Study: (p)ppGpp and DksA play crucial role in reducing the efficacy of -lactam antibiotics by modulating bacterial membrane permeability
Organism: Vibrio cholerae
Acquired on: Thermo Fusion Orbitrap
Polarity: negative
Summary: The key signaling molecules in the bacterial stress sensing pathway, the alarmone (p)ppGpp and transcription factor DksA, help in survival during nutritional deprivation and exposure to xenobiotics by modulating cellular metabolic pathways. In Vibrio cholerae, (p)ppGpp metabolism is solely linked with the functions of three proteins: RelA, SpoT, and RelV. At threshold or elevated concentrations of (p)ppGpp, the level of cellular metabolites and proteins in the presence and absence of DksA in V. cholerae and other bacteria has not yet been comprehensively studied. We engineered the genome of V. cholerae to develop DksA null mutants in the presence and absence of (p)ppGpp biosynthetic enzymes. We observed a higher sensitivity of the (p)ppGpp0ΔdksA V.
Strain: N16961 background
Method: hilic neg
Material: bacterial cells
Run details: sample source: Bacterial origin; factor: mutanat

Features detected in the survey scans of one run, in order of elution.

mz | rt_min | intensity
213.1860 | 2.86 | 9.2e3
125.0243 | 2.86 | 5.9e3
199.0976 | 2.86 | 5.9e3
165.0226 | 2.89 | 5.1e4
274.1411 | 2.89 | 4.0e4
147.0297 | 2.89 | 3.8e4
173.0567 | 2.89 | 3.7e4
199.0724 | 2.89 | 3.5e4
244.1304 | 2.89 | 3.4e4
103.0035 | 2.89 | 3.3e4
127.0763 | 2.89 | 3.2e4
288.1567 | 2.89 | 3.1e4
142.0508 | 2.89 | 3.0e4
256.9909 | 2.89 | 2.9e4
189.0404 | 2.89 | 2.7e4
163.0611 | 2.89 | 2.5e4
144.0665 | 2.89 | 2.1e4
175.0611 | 2.89 | 2.0e4
199.9693 | 2.89 | 1.7e4
85.0293 | 2.89 | 1.3e4
358.1985 | 2.89 | 1.2e4
173.0455 | 2.89 | 1.2e4
207.0511 | 2.89 | 1.2e4
185.0455 | 2.89 | 1.1e4
201.0404 | 2.89 | 1.1e4
315.1677 | 2.89 | 1.1e4
72.9929 | 2.89 | 1.1e4
158.0457 | 2.89 | 1.0e4
345.1781 | 2.89 | 9.5e3
100.0402 | 2.89 | 8.1e3
112.0402 | 2.89 | 7.6e3
141.0556 | 2.89 | 5.9e3
227.1402 | 2.92 | 3.9e4
213.9850 | 2.92 | 3.2e4
164.0577 | 2.92 | 2.7e4
165.0321 | 2.92 | 1.4e4
213.0769 | 2.92 | 1.3e4
216.0878 | 2.92 | 1.2e4
189.0768 | 2.92 | 7.8e3
254.9681 | 2.92 | 5.5e3
159.0297 | 2.95 | 4.8e4
165.0767 | 2.95 | 1.5e4
438.3225 | 2.95 | 1.2e4
158.9117 | 2.95 | 1.2e4
114.9801 | 2.95 | 1.1e4
158.9700 | 2.95 | 1.1e4
160.9114 | 2.95 | 9.6e3
224.1657 | 2.95 | 6.5e3
125.0355 | 2.95 | 6.0e3
242.2208 | 2.95 | 5.4e3
185.0568 | 2.98 | 4.4e4
246.0984 | 2.98 | 2.3e4
177.0040 | 2.98 | 1.6e4
290.9972 | 2.98 | 1.5e4
153.0668 | 2.98 | 1.0e4
377.1357 | 2.98 | 7.7e3
348.9254 | 2.98 | 7.3e3
289.0001 | 3.01 | 4.1e4
339.2001 | 3.01 | 3.9e4
524.1012 | 3.01 | 3.0e4
214.9600 | 3.01 | 2.6e4
251.0442 | 3.01 | 1.3e4
171.0774 | 3.01 | 1.0e4
212.0751 | 3.01 | 1.0e4
141.0668 | 3.01 | 9.9e3
673.9650 | 3.01 | 9.6e3
255.0889 | 3.01 | 8.4e3
436.8651 | 3.01 | 6.3e3
216.0990 | 3.04 | 3.1e4
98.9667 | 3.04 | 2.6e4
191.1077 | 3.04 | 2.1e4
191.0561 | 3.04 | 1.9e4
467.2442 | 3.04 | 1.7e4
326.1879 | 3.04 | 1.4e4
109.0406 | 3.04 | 1.3e4
331.1626 | 3.04 | 1.3e4
340.0723 | 3.04 | 1.3e4
362.9328 | 3.04 | 1.2e4
364.9300 | 3.04 | 1.1e4
225.0075 | 3.04 | 1.0e4
248.1738 | 3.04 | 9.5e3
288.8928 | 3.04 | 9.2e3
216.9078 | 3.04 | 9.0e3
248.1141 | 3.04 | 8.8e3
273.0263 | 3.04 | 8.1e3
316.0190 | 3.04 | 7.1e3
372.9885 | 3.04 | 6.8e3
335.0688 | 3.04 | 6.6e3
346.2964 | 3.04 | 6.4e3
374.9854 | 3.04 | 6.2e3
267.2332 | 3.04 | 5.7e3
331.1499 | 3.04 | 5.1e3
236.1055 | 3.04 | 5.1e3
304.0342 | 3.07 | 4.9e4
311.0242 | 3.07 | 4.1e4
135.8946 | 3.07 | 3.9e4
112.8959 | 3.07 | 3.8e4
408.6269 | 3.07 | 3.8e4
406.6297 | 3.07 | 3.8e4
205.1598 | 3.07 | 3.4e4
480.5622 | 3.07 | 3.3e4
336.6915 | 3.07 | 3.1e4
265.1481 | 3.07 | 3.1e4
141.9236 | 3.07 | 2.8e4
91.0551 | 3.07 | 2.6e4
257.0435 | 3.07 | 2.6e4
484.5567 | 3.07 | 2.6e4
410.6241 | 3.07 | 2.3e4
132.9001 | 3.07 | 1.9e4
390.6554 | 3.07 | 1.8e4
329.1528 | 3.07 | 1.8e4
404.6325 | 3.07 | 1.7e4
248.0600 | 3.07 | 1.7e4
466.5852 | 3.07 | 1.7e4
165.0405 | 3.07 | 1.7e4
279.2331 | 3.07 | 1.5e4
464.5877 | 3.07 | 1.5e4
227.0329 | 3.07 | 1.5e4
313.0213 | 3.07 | 1.4e4
168.8575 | 3.07 | 1.3e4
262.7590 | 3.07 | 1.3e4
244.9825 | 3.07 | 1.3e4
241.0120 | 3.07 | 1.2e4
187.0612 | 3.07 | 1.2e4
538.5206 | 3.07 | 1.2e4
248.9734 | 3.07 | 1.1e4
294.1792 | 3.07 | 1.0e4
344.1830 | 3.07 | 9.5e3
295.0503 | 3.07 | 8.3e3
312.7338 | 3.07 | 7.5e3
338.0433 | 3.07 | 7.3e3
293.8780 | 3.07 | 7.2e3
157.0366 | 3.07 | 6.9e3
108.0212 | 3.07 | 6.8e3
715.5104 | 3.07 | 6.4e3
223.0824 | 3.07 | 6.3e3
302.7461 | 3.07 | 5.4e3
261.1346 | 3.07 | 5.1e3
500.6579 | 3.07 | 5.0e3
418.3261 | 3.07 | 4.7e3
219.1755 | 3.07 | 4.6e3
242.9854 | 3.10 | 3.9e4
411.1079 | 3.10 | 3.5e4
220.9710 | 3.10 | 3.4e4
482.5595 | 3.10 | 3.3e4
162.9398 | 3.10 | 2.9e4
181.0506 | 3.10 | 2.8e4
186.8285 | 3.10 | 2.1e4
558.4893 | 3.10 | 1.9e4
117.9285 | 3.10 | 1.7e4
269.2488 | 3.10 | 1.7e4
121.9439 | 3.10 | 1.7e4
392.6528 | 3.10 | 1.6e4
706.3547 | 3.10 | 1.6e4
135.9708 | 3.10 | 1.6e4
468.5823 | 3.10 | 1.4e4
137.8917 | 3.10 | 1.3e4
560.4867 | 3.10 | 1.2e4
375.1312 | 3.10 | 1.2e4
478.5651 | 3.10 | 1.2e4
139.0399 | 3.10 | 1.1e4
126.0171 | 3.10 | 1.0e4
314.7310 | 3.10 | 1.0e4
384.9568 | 3.10 | 1.0e4
628.4275 | 3.10 | 1.0e4
692.3781 | 3.10 | 9.5e3
96.9219 | 3.10 | 9.5e3
183.9685 | 3.10 | 9.4e3
435.6458 | 3.10 | 9.0e3
583.5111 | 3.10 | 8.8e3
295.8752 | 3.10 | 8.4e3
238.8011 | 3.10 | 7.8e3
134.9255 | 3.10 | 7.5e3
208.0130 | 3.10 | 7.4e3
248.0445 | 3.10 | 6.5e3
414.8504 | 3.10 | 6.4e3
293.0032 | 3.10 | 5.9e3
229.0299 | 3.10 | 4.9e3
387.2755 | 3.10 | 4.8e3
298.7520 | 3.10 | 4.8e3
155.0016 | 3.13 | 5.4e4
167.0210 | 3.13 | 4.2e4
146.9658 | 3.13 | 3.2e4
295.0630 | 3.13 | 2.3e4
137.9178 | 3.13 | 2.2e4
257.0893 | 3.13 | 2.0e4
359.7160 | 3.13 | 1.4e4
111.0329 | 3.13 | 1.3e4
220.0827 | 3.13 | 1.2e4
357.7187 | 3.13 | 1.2e4
209.8535 | 3.13 | 1.1e4
320.0849 | 3.13 | 1.1e4
285.7834 | 3.13 | 1.0e4
507.5811 | 3.13 | 9.3e3
509.5784 | 3.13 | 8.6e3
96.0089 | 3.13 | 8.6e3
211.8506 | 3.13 | 8.2e3
296.1002 | 3.13 | 8.1e3
338.6889 | 3.13 | 7.5e3
114.9339 | 3.13 | 7.1e3
240.7983 | 3.13 | 7.0e3
207.1391 | 3.13 | 6.7e3
385.3075 | 3.13 | 6.6e3
227.0050 | 3.13 | 6.5e3
200.1737 | 3.13 | 5.7e3
154.0369 | 3.13 | 5.7e3
192.0527 | 3.13 | 5.7e3
80.9166 | 3.13 | 4.9e3
159.1025 | 3.13 | 4.7e3
173.0567 | 3.16 | 2.5e4
341.0062 | 3.16 | 2.1e4
361.7132 | 3.16 | 1.2e4
177.0920 | 3.16 | 1.1e4
414.9389 | 3.16 | 9.4e3
118.0409 | 3.16 | 8.0e3
433.6485 | 3.16 | 7.9e3
450.9156 | 3.16 | 7.7e3
490.8687 | 3.16 | 7.6e3
491.6072 | 3.16 | 7.3e3
408.9465 | 3.16 | 6.7e3
155.0461 | 3.16 | 6.6e3
169.0869 | 3.16 | 6.0e3
452.9129 | 3.16 | 5.8e3
92.0252 | 3.16 | 5.5e3
127.0511 | 3.16 | 4.8e3
540.5179 | 3.19 | 1.5e4
330.0693 | 3.19 | 1.4e4
416.9362 | 3.19 | 7.6e3
581.5138 | 3.19 | 7.3e3
988.1083 | 3.19 | 7.0e3
300.7491 | 3.19 | 6.9e3
780.2872 | 3.19 | 6.0e3
162.8423 | 3.22 | 2.7e4
556.4920 | 3.22 | 2.4e4
704.3573 | 3.22 | 1.8e4
554.4948 | 3.22 | 1.8e4
222.9681 | 3.22 | 1.8e4
632.4221 | 3.22 | 1.8e4
688.3832 | 3.22 | 1.7e4
630.4249 | 3.22 | 1.7e4
542.5152 | 3.22 | 1.4e4
614.4507 | 3.22 | 1.3e4
616.4477 | 3.22 | 1.3e4
634.4194 | 3.22 | 1.1e4
702.3598 | 3.22 | 1.1e4
782.2843 | 3.22 | 1.0e4
612.4537 | 3.22 | 9.1e3
986.1114 | 3.22 | 8.7e3
544.5128 | 3.22 | 8.6e3
194.9059 | 3.22 | 8.3e3
116.0796 | 3.22 | 7.5e3
618.4452 | 3.22 | 7.1e3
158.8466 | 3.22 | 5.7e3
102.0276 | 3.22 | 4.6e3
117.0335 | 3.24 | 1.2e4
117.0033 | 3.24 | 1.2e4
268.0705 | 3.24 | 8.9e3
135.0504 | 3.24 | 5.3e3
526.6355 | 3.27 | 2.2e4
288.8638 | 3.27 | 1.7e4
434.7316 | 3.27 | 1.4e4
438.7261 | 3.27 | 1.2e4
602.5657 | 3.27 | 1.1e4
584.5942 | 3.27 | 9.1e3
514.6563 | 3.27 | 7.5e3
678.4955 | 3.27 | 6.4e3
324.8404 | 3.27 | 6.2e3
326.8850 | 3.27 | 5.8e3
625.5055 | 3.27 | 5.4e3
329.8596 | 3.27 | 5.0e3
396.7758 | 3.27 | 4.8e3
217.0031 | 3.30 | 3.6e4
378.7704 | 3.30 | 3.3e4
230.9050 | 3.30 | 3.0e4
216.9446 | 3.30 | 2.4e4
176.9749 | 3.30 | 2.1e4
450.7058 | 3.30 | 2.0e4
380.7677 | 3.30 | 1.6e4
154.9751 | 3.30 | 1.5e4
442.8491 | 3.30 | 1.5e4
254.0803 | 3.30 | 1.5e4
332.9399 | 3.30 | 1.4e4
117.0313 | 3.30 | 1.2e4
524.6384 | 3.30 | 1.1e4
117.0057 | 3.30 | 1.1e4
586.5916 | 3.30 | 9.9e3
272.9112 | 3.30 | 7.9e3
412.7499 | 3.30 | 7.3e3
416.7443 | 3.30 | 7.3e3
398.7730 | 3.30 | 6.8e3
214.9310 | 3.30 | 6.7e3
300.1818 | 3.30 | 6.5e3
296.8954 | 3.30 | 6.4e3
496.9888 | 3.30 | 6.4e3
236.9784 | 3.30 | 5.6e3
386.8020 | 3.30 | 4.8e3
346.9345 | 3.33 | 4.9e4
217.9709 | 3.33 | 4.6e4
238.9367 | 3.33 | 4.6e4
277.8610 | 3.33 | 4.2e4
279.8581 | 3.33 | 4.0e4
199.8050 | 3.33 | 3.7e4
458.8231 | 3.33 | 3.2e4
348.9137 | 3.33 | 2.9e4
460.8204 | 3.33 | 2.7e4
160.0614 | 3.33 | 2.1e4
498.7764 | 3.33 | 1.8e4
385.1003 | 3.33 | 1.8e4
528.6329 | 3.33 | 1.8e4
362.7964 | 3.33 | 1.8e4
496.7790 | 3.33 | 1.5e4
386.8879 | 3.33 | 1.4e4
342.8117 | 3.33 | 1.4e4
306.8353 | 3.33 | 1.3e4
422.8465 | 3.33 | 1.3e4
600.5683 | 3.33 | 1.2e4
281.8551 | 3.33 | 1.2e4
518.7789 | 3.33 | 1.2e4
294.9839 | 3.33 | 1.0e4
608.6860 | 3.33 | 1.0e4
682.6183 | 3.33 | 1.0e4
243.8813 | 3.33 | 9.5e3
462.8180 | 3.33 | 9.1e3
428.9845 | 3.33 | 9.1e3
540.8732 | 3.33 | 8.8e3
482.8023 | 3.33 | 8.3e3
660.5241 | 3.33 | 8.3e3
466.9403 | 3.33 | 8.2e3
690.7359 | 3.33 | 8.0e3
578.8290 | 3.33 | 7.8e3
572.7088 | 3.33 | 7.6e3
542.8705 | 3.33 | 7.5e3
424.8440 | 3.33 | 7.4e3
322.8433 | 3.33 | 7.4e3
658.5270 | 3.33 | 7.1e3
139.0011 | 3.33 | 6.9e3
201.8021 | 3.33 | 6.8e3
556.7351 | 3.33 | 6.5e3
500.7742 | 3.33 | 6.5e3
614.8059 | 3.33 | 5.9e3
479.7222 | 3.33 | 5.8e3
646.6415 | 3.33 | 5.3e3
304.8377 | 3.36 | 4.5e4
310.9579 | 3.36 | 4.2e4
201.9969 | 3.36 | 3.3e4
384.8904 | 3.36 | 3.1e4
340.8144 | 3.36 | 3.1e4
376.7731 | 3.36 | 2.7e4
338.8172 | 3.36 | 2.7e4
212.9339 | 3.36 | 2.5e4
264.8847 | 3.36 | 2.4e4
454.7003 | 3.36 | 2.3e4
348.9319 | 3.36 | 2.1e4
534.7532 | 3.36 | 2.0e4
420.8673 | 3.36 | 1.9e4
266.8818 | 3.36 | 1.8e4
252.9524 | 3.36 | 1.8e4
214.9964 | 3.36 | 1.7e4
312.8694 | 3.36 | 1.6e4
422.8645 | 3.36 | 1.5e4
200.9807 | 3.36 | 1.5e4
444.8463 | 3.36 | 1.4e4
532.7558 | 3.36 | 1.4e4
235.9187 | 3.36 | 1.3e4
222.9627 | 3.36 | 1.2e4
368.9165 | 3.36 | 1.0e4
414.7470 | 3.36 | 1.0e4
330.9607 | 3.36 | 8.5e3
406.8725 | 3.36 | 8.0e3
592.7116 | 3.36 | 7.8e3
248.9106 | 3.36 | 7.4e3
185.0067 | 3.36 | 7.4e3
456.6979 | 3.36 | 7.0e3
570.7116 | 3.36 | 6.3e3
350.9119 | 3.36 | 6.3e3
616.8035 | 3.36 | 6.3e3
232.9031 | 3.36 | 5.4e3
388.7994 | 3.36 | 5.3e3
336.9139 | 3.36 | 5.1e3
488.6797 | 3.36 | 5.0e3
494.6878 | 3.36 | 5.0e3
213.1496 | 3.36 | 5.0e3
452.7030 | 3.39 | 2.8e4
286.8666 | 3.39 | 2.4e4
117.0351 | 3.39 | 1.6e4
241.8843 | 3.39 | 1.1e4
536.7504 | 3.39 | 1.0e4
684.6161 | 3.39 | 8.9e3
516.7817 | 3.39 | 8.5e3
606.6884 | 3.39 | 7.0e3
423.0563 | 3.39 | 6.9e3
424.8620 | 3.39 | 5.0e3
436.7289 | 3.42 | 1.8e4
360.7991 | 3.42 | 1.4e4
530.6302 | 3.42 | 9.7e3
480.8050 | 3.42 | 9.4e3
676.4981 | 3.42 | 8.6e3
116.6830 | 3.42 | 7.9e3
240.9349 | 3.42 | 7.5e3
117.3568 | 3.42 | 6.9e3
